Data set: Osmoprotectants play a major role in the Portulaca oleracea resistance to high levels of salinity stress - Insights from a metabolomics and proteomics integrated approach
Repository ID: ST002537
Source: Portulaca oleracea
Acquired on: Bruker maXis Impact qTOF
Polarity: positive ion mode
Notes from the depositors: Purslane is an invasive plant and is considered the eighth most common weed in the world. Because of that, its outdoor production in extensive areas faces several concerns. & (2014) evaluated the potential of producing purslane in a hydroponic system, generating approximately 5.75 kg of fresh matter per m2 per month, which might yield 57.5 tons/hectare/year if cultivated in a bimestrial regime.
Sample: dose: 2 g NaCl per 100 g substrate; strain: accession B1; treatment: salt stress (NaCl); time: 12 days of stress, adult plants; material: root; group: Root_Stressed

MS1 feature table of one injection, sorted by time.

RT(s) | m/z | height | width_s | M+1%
590 | 354.284 | 1.3e3 | 12 | -
590 | 486.306 | 1.0e3 | 8 | -
590 | 913.665 | 8.1e2 | 10 | -
590 | 623.455 | 7.4e2 | 4 | -
590 | 815.673 | 9.9e2 | 11 | -
590 | 797.579 | 9.6e2 | 13 | 79
591 | 393.296 | 1.4e3 | 84 | -
591 | 926.162 | 1.1e3 | 23 | -
591 | 397.272 | 7.5e2 | 7 | -
591 | 367.114 | 9.2e2 | 10 | -
591 | 458.261 | 7.6e2 | 3 | -
592 | 327.077 | 1.0e3 | 6 | -
592 | 353.266 | 9.5e2 | 21 | -
592 | 896.640 | 8.6e2 | 29 | -
592 | 681.494 | 8.4e2 | 5 | -
592 | 461.361 | 7.1e2 | 3 | -
593 | 662.148 | 8.9e2 | 11 | -
593 | 863.665 | 7.3e2 | 11 | -
593 | 664.465 | 8.7e2 | 14 | -
593 | 362.867 | 8.4e2 | 9 | -
593 | 549.408 | 7.6e2 | 8 | -
594 | 819.624 | 1.0e3 | 13 | 77
594 | 874.969 | 8.0e2 | 9 | -
594 | 894.317 | 1.0e3 | 4 | -
594 | 954.682 | 8.1e2 | 15 | -
595 | 1041.742 | 8.6e2 | 5 | -
595 | 781.060 | 8.0e2 | 10 | -
596 | 836.274 | 8.8e2 | 10 | -
596 | 431.242 | 7.6e2 | 11 | -
596 | 879.639 | 1.1e3 | 11 | -
596 | 684.202 | 7.7e2 | 4 | -
597 | 473.828 | 1.0e3 | 96 | -
597 | 777.896 | 8.4e2 | 17 | -
597 | 897.141 | 7.2e2 | 4 | -
598 | 681.493 | 1.3e3 | 11 | -
598 | 438.379 | 8.8e2 | 12 | -
598 | 360.325 | 8.4e2 | 5 | -
598 | 642.468 | 8.3e2 | 7 | -
598 | 509.853 | 7.1e2 | 2 | -
598 | 1070.763 | 8.4e2 | 4 | -
599 | 984.202 | 8.8e2 | 17 | -
599 | 388.255 | 1.0e3 | 25 | -
599 | 300.931 | 9.2e2 | 2 | -
600 | 359.315 | 7.7e2 | 5 | -
601 | 588.507 | 1.4e3 | 18 | -
601 | 637.459 | 7.7e2 | 17 | -
601 | 531.851 | 7.4e2 | 4 | -
601 | 1521.973 | 7.3e2 | 3 | -
602 | 345.134 | 1.1e3 | 19 | -
602 | 461.363 | 9.6e2 | 6 | -
602 | 308.194 | 8.0e2 | 8 | -
603 | 424.896 | 1.3e3 | 90 | -
603 | 406.331 | 8.1e2 | 6 | -
603 | 836.610 | 9.4e2 | 9 | -
603 | 523.863 | 8.9e2 | 12 | -
603 | 353.266 | 8.7e2 | 5 | -
604 | 700.506 | 9.2e2 | 9 | -
604 | 913.662 | 7.1e2 | 3 | -
605 | 549.407 | 9.4e2 | 18 | -
605 | 838.597 | 9.2e2 | 17 | -
605 | 762.599 | 8.2e2 | 13 | -
605 | 639.474 | 1.3e3 | 22 | -
605 | 509.849 | 7.6e2 | 6 | -
606 | 664.466 | 9.9e2 | 15 | -
606 | 925.662 | 9.0e2 | 25 | -
606 | 778.232 | 8.4e2 | 3 | 99
606 | 781.056 | 8.1e2 | 3 | -
606 | 327.078 | 7.7e2 | 6 | -
606 | 897.142 | 1.1e3 | 33 | -
606 | 378.900 | 1.0e3 | 16 | -
606 | 955.185 | 8.1e2 | 19 | -
606 | 341.307 | 7.2e2 | 4 | -
607 | 591.553 | 1.3e3 | 15 | -
607 | 855.622 | 1.1e3 | 6 | -
607 | 453.785 | 1.0e3 | 7 | -
607 | 722.516 | 8.4e2 | 12 | 90
607 | 397.382 | 8.4e2 | 4 | -
608 | 625.460 | 9.6e2 | 14 | -
608 | 406.330 | 8.9e2 | 9 | -
608 | 642.801 | 8.2e2 | 11 | -
608 | 739.872 | 7.6e2 | 3 | -
608 | 367.113 | 1.1e3 | 7 | -
608 | 297.242 | 8.9e2 | 6 | -
608 | 894.314 | 7.6e2 | 8 | -
609 | 758.551 | 7.8e2 | 23 | -
609 | 1042.240 | 7.8e2 | 3 | -
610 | 609.484 | 1.3e3 | 11 | -
610 | 433.331 | 7.4e2 | 19 | -
610 | 526.433 | 1.1e3 | 5 | -
610 | 868.121 | 1.0e3 | 31 | -
610 | 836.272 | 8.8e2 | 7 | -
610 | 522.598 | 8.6e2 | 9 | -
610 | 359.316 | 7.9e2 | 4 | -
611 | 612.484 | 1.1e3 | 16 | -
611 | 300.929 | 9.1e2 | 13 | -
611 | 954.682 | 9.2e2 | 15 | -
611 | 952.354 | 8.4e2 | 4 | -
612 | 797.579 | 9.7e2 | 15 | -
612 | 852.618 | 8.4e2 | 12 | -
612 | 817.262 | 7.3e2 | 4 | -
612 | 290.182 | 9.0e2 | 3 | -
613 | 486.306 | 1.1e3 | 24 | -
613 | 557.492 | 9.2e2 | 17 | -
613 | 438.379 | 8.0e2 | 11 | -
613 | 855.621 | 7.2e2 | 5 | -
614 | 700.843 | 1.0e3 | 22 | -
614 | 681.494 | 1.0e3 | 22 | -
614 | 506.852 | 9.3e2 | 6 | -
614 | 489.806 | 9.0e2 | 17 | -
614 | 983.703 | 8.2e2 | 13 | -
614 | 781.057 | 7.7e2 | 5 | -
615 | 431.240 | 7.8e2 | 11 | -
615 | 874.968 | 8.9e2 | 6 | -
615 | 1013.224 | 8.5e2 | 9 | -
616 | 719.854 | 9.7e2 | 20 | -
616 | 925.659 | 9.1e2 | 4 | -
616 | 550.628 | 8.9e2 | 11 | -
616 | 523.863 | 8.8e2 | 12 | -
616 | 925.761 | 7.2e2 | 9 | -
616 | 839.101 | 1.0e3 | 8 | -
616 | 836.645 | 1.0e3 | 11 | -
616 | 642.799 | 9.1e2 | 4 | -
616 | 819.690 | 8.6e2 | 13 | -
616 | 353.267 | 8.4e2 | 5 | -
616 | 739.201 | 8.2e2 | 7 | -
617 | 955.183 | 1.0e3 | 8 | -
617 | 571.386 | 8.9e2 | 3 | -
617 | 797.246 | 7.3e2 | 5 | -
618 | 509.849 | 8.7e2 | 14 | -
618 | 868.120 | 7.2e2 | 5 | -
619 | 751.535 | 1.1e3 | 17 | -
619 | 1070.761 | 7.2e2 | 4 | -
620 | 720.190 | 1.1e3 | 20 | -
620 | 468.390 | 9.0e2 | 6 | -
620 | 368.424 | 7.1e2 | 4 | -
620 | 378.900 | 1.1e3 | 26 | -
620 | 780.557 | 8.9e2 | 29 | -
620 | 830.686 | 8.8e2 | 14 | -
621 | 297.241 | 7.3e2 | 13 | -
621 | 1042.246 | 9.7e2 | 6 | -
621 | 367.113 | 7.7e2 | 9 | -
622 | 324.152 | 8.6e2 | 9 | -
622 | 1012.723 | 8.4e2 | 7 | -
622 | 362.866 | 8.1e2 | 4 | -
622 | 841.619 | 7.5e2 | 5 | -
622 | 461.363 | 9.0e2 | 18 | -
622 | 526.429 | 7.5e2 | 2 | -
622 | 506.851 | 7.3e2 | 4 | -
623 | 693.495 | 8.2e2 | 2 | -
623 | 430.912 | 1.3e3 | 82 | -
623 | 840.619 | 1.3e3 | 16 | -
623 | 620.561 | 1.1e3 | 13 | -
623 | 388.254 | 1.1e3 | 36 | -
623 | 424.360 | 8.6e2 | 3 | -
623 | 925.662 | 7.6e2 | 6 | -
623 | 601.520 | 7.2e2 | 10 | -
624 | 896.640 | 1.0e3 | 30 | -
624 | 758.220 | 7.8e2 | 21 | -
624 | 824.644 | 1.2e3 | 19 | -
624 | 297.878 | 1.1e3 | 41 | -
624 | 662.149 | 1.1e3 | 3 | -
624 | 698.595 | 8.1e2 | 6 | -
625 | 838.599 | 1.2e3 | 29 | -
625 | 810.081 | 9.0e2 | 12 | -
625 | 781.059 | 7.5e2 | 5 | -
625 | 778.231 | 9.8e2 | 17 | -
625 | 797.245 | 7.5e2 | 3 | 130
625 | 623.028 | 7.2e2 | 15 | -
626 | 433.332 | 7.4e2 | 7 | -
626 | 345.135 | 1.2e3 | 8 | -
626 | 344.228 | 9.8e2 | 13 | -
626 | 739.537 | 9.2e2 | 19 | -
627 | 513.842 | 1.5e3 | 6 | -
627 | 397.272 | 8.6e2 | 6 | -
627 | 661.813 | 7.2e2 | 5 | -
627 | 406.330 | 8.6e2 | 11 | -
628 | 1012.726 | 8.0e2 | 7 | -
628 | 354.284 | 1.1e3 | 24 | -
628 | 345.133 | 9.7e2 | 5 | -
629 | 855.620 | 1.1e3 | 9 | -
629 | 752.036 | 9.4e2 | 14 | -
629 | 377.326 | 9.8e2 | 6 | -
630 | 523.863 | 8.5e2 | 13 | -
630 | 758.552 | 1.0e3 | 14 | -
630 | 839.097 | 7.2e2 | 3 | -
632 | 431.241 | 1.2e3 | 5 | -
632 | 300.929 | 8.4e2 | 6 | -
632 | 513.841 | 7.7e2 | 5 | -
632 | 867.620 | 9.1e2 | 31 | -
632 | 955.179 | 9.0e2 | 4 | -
632 | 661.814 | 8.0e2 | 4 | -
633 | 486.306 | 1.1e3 | 134 | -
633 | 777.898 | 8.4e2 | 4 | -
633 | 367.112 | 7.6e2 | 9 | -
633 | 549.407 | 7.5e2 | 8 | -
633 | 371.230 | 7.3e2 | 5 | -
633 | 433.332 | 7.3e2 | 3 | -
634 | 700.841 | 9.5e2 | 16 | -
635 | 506.854 | 9.4e2 | 5 | -
635 | 722.516 | 9.1e2 | 11 | -
